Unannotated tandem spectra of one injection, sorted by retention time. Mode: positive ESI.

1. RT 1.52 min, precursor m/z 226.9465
Mass,intensity
225.2368,15
224.1203,8
200.1406,8
181.1093,7
176.9810,5
158.9637,100
152.1033,11
151.0739,11
141.9633,4
139.0662,10
112.1002,10
108.9883,13
95.8714,6
95.0630,11
95.0142,7

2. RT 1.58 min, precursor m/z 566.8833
Mass,intensity
430.9152,4
372.0093,2
362.9268,10
304.0175,2
294.9398,4
291.9784,3
237.0349,3
236.0333,15
228.9547,3
227.9542,3
226.9514,100
177.9848,3
175.0335,2
158.9637,40
156.0028,3

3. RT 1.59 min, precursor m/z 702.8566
Mass,intensity
494.2645,4
449.0761,5
430.9113,15
381.9499,6
372.0094,6
362.9254,32
311.0093,10
304.0204,8
291.9766,5
273.1208,5
250.9898,4
249.0621,12
244.9793,4
237.0369,4
236.0328,49
227.9527,8
227.0226,5
226.9843,5
226.9516,100
223.9878,4
204.0578,5
177.9861,5
175.0331,13
164.9224,4
162.0486,6
159.9662,5
158.9649,29
156.0036,4

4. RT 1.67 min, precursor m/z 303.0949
Mass,intensity
242.1251,4
239.1118,3
236.0328,16
195.1098,2
194.0219,4
164.9957,11
157.1055,4
157.0753,2
150.0576,3
147.1128,5
141.0637,3
138.0668,7
137.0644,36
136.0607,100
135.0549,3
130.0860,5
129.1007,4
128.1073,7
125.0710,3
120.0789,4
120.0382,4
115.0892,3
112.0749,4
110.0595,3
104.0516,3
100.0748,3
96.0432,2
95.0596,5

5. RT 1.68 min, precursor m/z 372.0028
Mass,intensity
369.2462,4
369.1712,2
359.2049,10
356.1992,2
298.0955,12
281.1164,2
255.9919,2
236.0329,26
201.1231,2
194.0981,2
182.0768,6
180.1089,2
175.0349,4
169.1324,3
168.1002,3
164.9953,12
158.9615,3
144.1132,2
137.0604,2
136.0610,100
128.1062,3
122.0948,2
120.0806,2
112.0858,3
109.0751,2
104.0516,2
102.0549,2
100.0370,3

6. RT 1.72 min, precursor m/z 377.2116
Mass,intensity
377.2157,100
359.2079,1
298.0963,4
236.0321,7
164.9947,3
144.0637,1
137.0639,2
136.0813,1
136.0611,49
120.0801,1
104.0516,2

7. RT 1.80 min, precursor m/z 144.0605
Mass,intensity
135.0698,16
128.0593,10
119.0510,5
118.1440,6
118.0769,8
118.0639,11
117.0772,4
117.0563,7
116.0470,4
115.0797,4
115.0523,7
107.0497,5
106.0597,8
105.0447,20
104.0505,5
103.0534,25
102.0563,8
99.0692,13
98.0587,100

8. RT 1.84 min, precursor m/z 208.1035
Mass,intensity
206.1503,4
203.0829,4
190.0790,4
189.0715,4
183.1500,8
172.0444,4
154.0735,9
146.0964,5
138.1267,7
138.0546,31
135.0901,5
134.0840,4
132.0825,5
128.0601,8
124.0088,5
121.0741,7
121.0278,100
120.0801,14
118.0642,8
114.0904,8
113.0692,5
111.0902,4
108.0771,4
103.0544,6
99.0613,4
98.0588,14
97.9890,5
96.0425,4

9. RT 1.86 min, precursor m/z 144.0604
Mass,intensity
133.0526,3
131.0497,10
129.0689,3
129.0556,4
128.0002,3
127.0520,5
122.9195,2
120.0785,4
118.9067,3
118.0623,7
117.0568,10
116.0656,3
115.0496,3
113.0293,4
112.1200,3
112.0762,4
112.0051,5
105.0443,5
103.0533,14
102.0455,7
100.9415,3
100.1130,3
99.0629,8
98.9657,3
98.0821,3
98.0587,100
97.9677,6

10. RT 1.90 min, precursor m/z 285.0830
Mass,intensity
242.1261,7
221.0914,30
220.0875,100
219.0797,14
215.1191,7
205.0995,10
204.0887,22
203.0847,30
202.0786,17
195.1104,6
193.0973,40
192.0922,76
191.0857,59
189.0706,7
163.0845,7
142.0407,8
139.0475,6
133.0311,7
130.0654,7
129.0996,9
120.0815,15
115.0875,6
115.0525,15
105.0329,17
104.0535,7
98.0593,12
97.0757,6
95.0595,6

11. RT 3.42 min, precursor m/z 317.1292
Mass,intensity
315.1370,25
301.1242,27
277.1239,40
264.1596,22
258.1107,14
255.1205,13
243.1482,18
234.1074,100
221.1159,16
219.1252,9
214.0942,13
213.1067,9
210.1047,9
198.1119,14
173.0919,9
168.0931,11
162.9733,39
153.1018,15
150.0582,20
136.0756,10
129.1020,12
122.0795,12
120.0796,13
113.0706,9
112.0857,16
108.0787,10
104.0524,35
102.0910,11

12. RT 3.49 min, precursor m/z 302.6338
Mass,intensity
289.1589,27
285.1261,27
274.1447,34
253.1642,22
253.1324,22
252.1285,32
250.1543,49
230.1306,30
228.1245,100
226.1654,30
223.9421,33
200.1094,28
195.0912,25
186.1099,26
169.0917,22
148.0598,39
138.0667,22
134.9566,28
133.0310,36
129.1016,44
128.1057,53
127.0878,22
126.1027,25
120.0811,48
106.0644,25
104.0519,48
103.0000,28
95.0581,21

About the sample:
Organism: Photorhabdus or Xenorhabdus
Acquired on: impact
Preparation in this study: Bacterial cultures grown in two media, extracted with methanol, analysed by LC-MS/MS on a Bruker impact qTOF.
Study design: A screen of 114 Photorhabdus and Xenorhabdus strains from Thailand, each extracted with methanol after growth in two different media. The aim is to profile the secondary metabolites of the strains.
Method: Bruker impact qTOF LC-MS/MS
Extract: methanol
Material: bacterial culture extract
Project: PhotoXeno Thai screen
